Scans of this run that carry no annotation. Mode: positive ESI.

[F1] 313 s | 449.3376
Main peaks (15-100%) at m/z 449.3361 / 436.3427 / 391.2842 / 149.0225 / 59.0620.
Other peaks (0-15%) at m/z 417.1819 / 417.1601 / 353.3532 / 279.1593 / 167.0370.

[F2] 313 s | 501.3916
Main peaks (15-100%) at m/z 501.3889 / 487.2451 / 449.3420 / 436.3417 / 417.1587 / 391.2795.
Other peaks (0-15%) at m/z 449.3298 / 436.3763 / 361.1043 / 305.0390 / 165.0309 / 159.0234 / 147.1150 / 147.0170.

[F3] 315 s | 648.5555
Main peaks (15-100%) at m/z 616.1765 / 557.1620 / 391.2843.
Other peaks (0-15%) at m/z 648.5526 / 373.2747 / 355.2635.

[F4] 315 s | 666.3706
Main peaks (15-100%) at m/z 666.3657 / 653.5121 / 621.3098.
Other peaks (0-15%) at m/z 616.1741 / 608.4648 / 565.2478 / 509.1852 / 391.2840 / 373.2724 / 355.2669.

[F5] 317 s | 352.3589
Main peaks (15-100%) at m/z 352.3557.
Other peaks (0-15%) at m/z 317.2064 / 279.1601 / 279.1158 / 279.0926 / 237.0611 / 219.0916 / 219.0553 / 205.0934 / 195.0535 / 195.0156 / 183.0470 / 177.0404 / 177.0063 / 175.1350 / 149.0247 / 128.0593 / 115.0771 / 69.0683.

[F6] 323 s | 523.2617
Main peaks (15-100%) at m/z 523.2634 / 340.3585 / 159.0802.
Other peaks (0-15%) at m/z 215.0823 / 159.0201.

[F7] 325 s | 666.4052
Main peaks (15-100%) at m/z 643.3265 / 621.3455.

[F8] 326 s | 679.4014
Main peaks (15-100%) at m/z 679.3951 / 670.4678 / 653.4405 / 621.3480.
Other peaks (0-15%) at m/z 340.3558 / 59.0617.

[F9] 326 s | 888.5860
Main peaks (15-100%) at m/z 888.5833 / 778.5370 / 698.4980 / 184.0728.
Other peaks (0-15%) at m/z 653.4425 / 413.2666.

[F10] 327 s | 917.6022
Main peaks (15-100%) at m/z 917.6020 / 524.2765 / 219.1744.
Other peaks (0-15%) at m/z 888.5848 / 826.5011 / 778.5366 / 770.5140 / 759.4679 / 743.4511 / 742.4421 / 687.3882 / 686.3826 / 631.3262 / 630.3175 / 575.2634 / 552.3448 / 519.2012 / 468.2126 / 306.1096 / 220.0967 / 217.1589 / 163.1111.

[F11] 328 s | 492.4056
Main peaks (15-100%) at m/z 492.4043 / 469.3640 / 429.3738.
Other peaks (0-15%) at m/z 478.3859 / 447.3506 / 102.1278.

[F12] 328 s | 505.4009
Main peaks (15-100%) at m/z 492.4372 / 492.4100 / 469.3627 / 429.3722 / 59.0625.
Other peaks (0-15%) at m/z 478.4002 / 478.3906 / 447.3428 / 363.1719 / 165.0914.

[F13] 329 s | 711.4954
Main peaks (15-100%) at m/z 711.4957 / 701.5601 / 184.0726.
Other peaks (0-15%) at m/z 652.4665 / 528.4730.

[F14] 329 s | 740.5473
Main peaks (15-100%) at m/z 740.5451 / 711.5386 / 711.4937 / 701.5548.
Other peaks (0-15%) at m/z 652.4702 / 528.4748 / 184.0742 / 88.1125.

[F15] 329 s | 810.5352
Main peaks (15-100%) at m/z 810.5306 / 711.4863 / 701.5598 / 625.5179 / 575.5022.
Other peaks (0-15%) at m/z 764.5390 / 764.4025 / 747.5195 / 740.5706 / 740.5364 / 711.5523 / 711.5238 / 617.1738 / 528.4710 / 470.3735 / 469.3646 / 339.2866 / 184.0735.

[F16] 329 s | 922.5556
Main peaks (15-100%) at m/z 922.5552 / 810.5936 / 810.5244 / 764.4210 / 701.5518 / 625.5166 / 575.5026 / 184.0725.
Other peaks (0-15%) at m/z 764.5610 / 764.5372 / 763.4213 / 747.5215 / 740.5671 / 740.5398 / 711.4999 / 711.4677 / 652.4641 / 617.1836 / 476.4073 / 431.3533 / 339.2863 / 313.2714.

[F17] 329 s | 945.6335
Main peaks (15-100%) at m/z 945.6270 / 922.5507 / 810.5955 / 810.5201 / 787.4960 / 764.4139 / 625.5135 / 575.5038.
Other peaks (0-15%) at m/z 844.5663 / 766.4341 / 764.5215 / 764.4544 / 763.4167 / 747.5231 / 711.4951 / 701.5591 / 652.4628 / 631.3212 / 552.3406 / 524.2692 / 431.3548 / 219.1744.

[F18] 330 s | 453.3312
Main peaks (15-100%) at m/z 453.3349 / 435.3812 / 352.3559 / 350.3413.
Other peaks (0-15%) at m/z 352.2238 / 187.0369.

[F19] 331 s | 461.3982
Main peaks (15-100%) at m/z 461.4044 / 453.3867 / 453.3326 / 435.3817 / 429.3692 / 352.3557 / 187.0352 / 177.0902.
Other peaks (0-15%) at m/z 454.1908 / 424.3601 / 379.2372 / 352.3925 / 277.2159 / 177.1246 / 163.0701 / 149.0971 / 131.0868.

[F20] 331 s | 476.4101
Main peaks (15-100%) at m/z 461.4025 / 453.3935 / 453.3336 / 431.3524 / 429.3744 / 352.3575 / 177.0899 / 167.0686.
Other peaks (0-15%) at m/z 476.4106 / 443.3914 / 435.3918 / 401.3545 / 387.3617 / 317.2809 / 207.0984 / 192.0671 / 191.1425 / 187.0368 / 179.0748 / 165.0887 / 151.0811 / 149.0927.

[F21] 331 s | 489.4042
Main peaks (15-100%) at m/z 489.4032 / 461.3961 / 453.3902 / 453.3359 / 431.3531 / 429.3755 / 352.3563 / 167.0695 / 59.0627.
Other peaks (0-15%) at m/z 476.4845 / 476.3089 / 476.2057 / 433.3974 / 431.3795 / 403.3617 / 333.2431.

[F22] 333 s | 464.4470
Main peaks (15-100%) at m/z 429.3729 / 165.0906.
Other peaks (0-15%) at m/z 447.3487 / 149.0222.

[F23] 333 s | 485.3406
Main peaks (15-100%) at m/z 429.3730.
Other peaks (0-15%) at m/z 447.3483 / 165.0907.

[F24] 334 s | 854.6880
Main peaks (15-100%) at m/z 804.5538 / 780.5518 / 184.0734.
Other peaks (0-15%) at m/z 391.2828.

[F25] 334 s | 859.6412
Main peaks (15-100%) at m/z 859.6354 / 804.5523 / 780.5496 / 413.2662 / 391.2840.
Other peaks (0-15%) at m/z 854.5195 / 469.3629 / 469.3290 / 429.3766 / 184.0726.

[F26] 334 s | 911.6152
Main peaks (15-100%) at m/z 911.6147 / 613.5178.
Other peaks (0-15%) at m/z 890.5748 / 873.5488 / 804.5568 / 760.5757 / 413.2665 / 327.2885.

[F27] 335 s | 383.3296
Main peaks (15-100%) at m/z 383.3314 / 279.0918 / 219.0574 / 195.0174.
Other peaks (0-15%) at m/z 366.3646 / 349.3489 / 247.2517 / 243.2269 / 237.0989 / 237.0730 / 237.0539 / 195.0490 / 177.0457 / 173.0519 / 163.1546 / 149.1338 / 149.0226 / 133.0999 / 119.0966 / 83.0843 / 81.0690 / 69.0804.

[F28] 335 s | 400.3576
Main peaks (15-100%) at m/z 400.3600 / 391.2834 / 149.0231.
Other peaks (0-15%) at m/z 279.1581 / 167.0336.

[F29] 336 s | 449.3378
Main peaks (15-100%) at m/z 436.3399 / 400.3561 / 391.2841 / 149.0228 / 59.0623.
Other peaks (0-15%) at m/z 279.1559 / 167.0357 / 150.0281 / 59.0825.

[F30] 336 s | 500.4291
Main peaks (15-100%) at m/z 500.4318 / 483.3551 / 449.3484 / 436.3659 / 436.3390 / 400.3552 / 391.2815.
Other peaks (0-15%) at m/z 449.2972 / 414.3159 / 400.3755 / 325.3106 / 216.1579 / 167.0323 / 156.1388 / 150.0289 / 149.0235.

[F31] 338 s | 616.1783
Main peaks (15-100%) at m/z 616.1762 / 413.2651.
Other peaks (0-15%) at m/z 557.1617 / 498.1524 / 301.1429.

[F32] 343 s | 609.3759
Main peaks (15-100%) at m/z 609.3793 / 551.3273 / 495.2647 / 439.2034 / 383.1392.
Other peaks (0-15%) at m/z 568.3547 / 327.0786 / 59.0622.

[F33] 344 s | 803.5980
Main peaks (15-100%) at m/z 786.5317 / 221.1802 / 220.1776 / 219.1743.
Other peaks (0-15%) at m/z 756.5532 / 744.4659 / 620.4721 / 184.0728.

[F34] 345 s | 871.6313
Main peaks (15-100%) at m/z 854.5703 / 184.0730.

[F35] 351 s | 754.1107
Main peaks (15-100%) at m/z 717.5887 / 184.0725.
Other peaks (0-15%) at m/z 699.5799.

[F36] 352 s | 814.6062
Main peaks (15-100%) at m/z 814.6028 / 780.5533 / 756.5542 / 184.0730.

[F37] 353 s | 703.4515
Main peaks (15-100%) at m/z 184.0734.
Other peaks (0-15%) at m/z 701.3275 / 685.5648 / 185.1669 / 185.0659 / 184.9603 / 124.9998.

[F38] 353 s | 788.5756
Main peaks (15-100%) at m/z 756.5514 / 184.0730.
Other peaks (0-15%) at m/z 647.5002 / 577.5195 / 339.2897.

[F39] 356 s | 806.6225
Main peaks (15-100%) at m/z 803.9857 / 184.0733.
Other peaks (0-15%) at m/z 184.9605 / 124.9998.

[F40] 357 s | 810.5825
Main peaks (15-100%) at m/z 810.5861 / 808.5751 / 184.0730.
Other peaks (0-15%) at m/z 186.0776 / 185.0759.

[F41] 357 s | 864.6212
Main peaks (15-100%) at m/z 864.6212 / 828.5507 / 806.5688.
Other peaks (0-15%) at m/z 769.4754 / 645.4847 / 184.0727.

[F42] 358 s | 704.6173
Main peaks (15-100%) at m/z 185.0759 / 184.0730.
Other peaks (0-15%) at m/z 686.5652.

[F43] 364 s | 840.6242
Main peaks (15-100%) at m/z 840.6168 / 782.5688.
Other peaks (0-15%) at m/z 776.5761 / 184.0725.

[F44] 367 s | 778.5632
Main peaks (15-100%) at m/z 766.5503 / 719.4641 / 595.4695.
Other peaks (0-15%) at m/z 764.5231 / 707.4620 / 625.5062 / 623.5031 / 583.4672 / 573.4885 / 184.0726 / 146.9811.

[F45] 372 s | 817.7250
Main peaks (15-100%) at m/z 807.5704 / 806.5656 / 732.5510 / 184.0727.
Other peaks (0-15%) at m/z 809.5804 / 808.5731 / 769.4745 / 759.5707 / 645.4853.

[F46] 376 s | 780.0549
Main peaks (15-100%) at m/z 760.5729 / 759.5701 / 758.5667 / 721.4762 / 184.0723.
Other peaks (0-15%) at m/z 597.4858 / 185.0759.

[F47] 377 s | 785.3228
Main peaks (15-100%) at m/z 186.0771 / 185.0759 / 184.0730.
Other peaks (0-15%) at m/z 783.0627.

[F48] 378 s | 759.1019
Main peaks (15-100%) at m/z 185.0749 / 184.0727.
Other peaks (0-15%) at m/z 757.1401 / 756.1401 / 184.9598 / 124.9998 / 86.0974.

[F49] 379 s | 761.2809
Main peaks (15-100%) at m/z 186.0775 / 185.0761 / 184.0733.

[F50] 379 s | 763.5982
Main peaks (15-100%) at m/z 761.5783 / 185.0760 / 184.0730.
Other peaks (0-15%) at m/z 186.0774.

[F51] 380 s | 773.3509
Main peaks (15-100%) at m/z 763.5839 / 761.5811.
Other peaks (0-15%) at m/z 186.0769 / 185.0749 / 184.0735.

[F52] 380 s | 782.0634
Main peaks (15-100%) at m/z 184.0730.
Other peaks (0-15%) at m/z 780.0630 / 496.3395 / 184.9602 / 124.9995.

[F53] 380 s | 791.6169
Main peaks (15-100%) at m/z 783.5733 / 782.5699 / 758.5701 / 184.0733.
Other peaks (0-15%) at m/z 784.5804 / 650.5238.

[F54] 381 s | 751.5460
Main peaks (15-100%) at m/z 720.5540 / 579.5337.
Other peaks (0-15%) at m/z 184.0727.

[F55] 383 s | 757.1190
Main peaks (15-100%) at m/z 184.0725.
Other peaks (0-15%) at m/z 185.0745.

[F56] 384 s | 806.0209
Main peaks (15-100%) at m/z 784.5840 / 184.0730.
Other peaks (0-15%) at m/z 785.5873 / 623.4989.

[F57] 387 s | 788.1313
Main peaks (15-100%) at m/z 740.5208 / 599.5019 / 186.0774 / 185.0761 / 184.0728.
Other peaks (0-15%) at m/z 313.2729 / 187.0800.

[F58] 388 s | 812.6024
Main peaks (15-100%) at m/z 812.6007 / 790.5707.
Other peaks (0-15%) at m/z 791.0530 / 649.5188 / 627.5358 / 187.0804 / 186.0774 / 185.0761 / 184.0729.

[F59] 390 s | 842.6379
Main peaks (15-100%) at m/z 842.6289 / 784.5856 / 782.5688 / 184.0730.

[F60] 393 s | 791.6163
Main peaks (15-100%) at m/z 784.5826 / 782.5669 / 766.5531 / 758.5663 / 625.5179 / 184.0725.
Other peaks (0-15%) at m/z 650.5201 / 339.2886 / 185.0754.

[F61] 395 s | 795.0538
Main peaks (15-100%) at m/z 772.5844 / 184.0729.
Other peaks (0-15%) at m/z 784.5818.

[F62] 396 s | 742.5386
Main peaks (15-100%) at m/z 742.5455 / 734.5680 / 601.5179 / 184.0730.

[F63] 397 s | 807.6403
Main peaks (15-100%) at m/z 807.6287 / 184.0729.
Other peaks (0-15%) at m/z 792.5872 / 748.4940.

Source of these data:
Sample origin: Mus musculus
Study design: Mouse dams were fed control, Mediterranean or Western high-fat diets, with or without bisphenol A, before and during pregnancy and lactation. Offspring were weaned onto control diet and their plasma was profiled by untargeted LC-MS at 10 months. The study asks whether prenatal diet affects metabolic programming.
Time: 10 months
Treatment: maternal Mediterranean high-fat diet, no BPA
Material: plasma
Data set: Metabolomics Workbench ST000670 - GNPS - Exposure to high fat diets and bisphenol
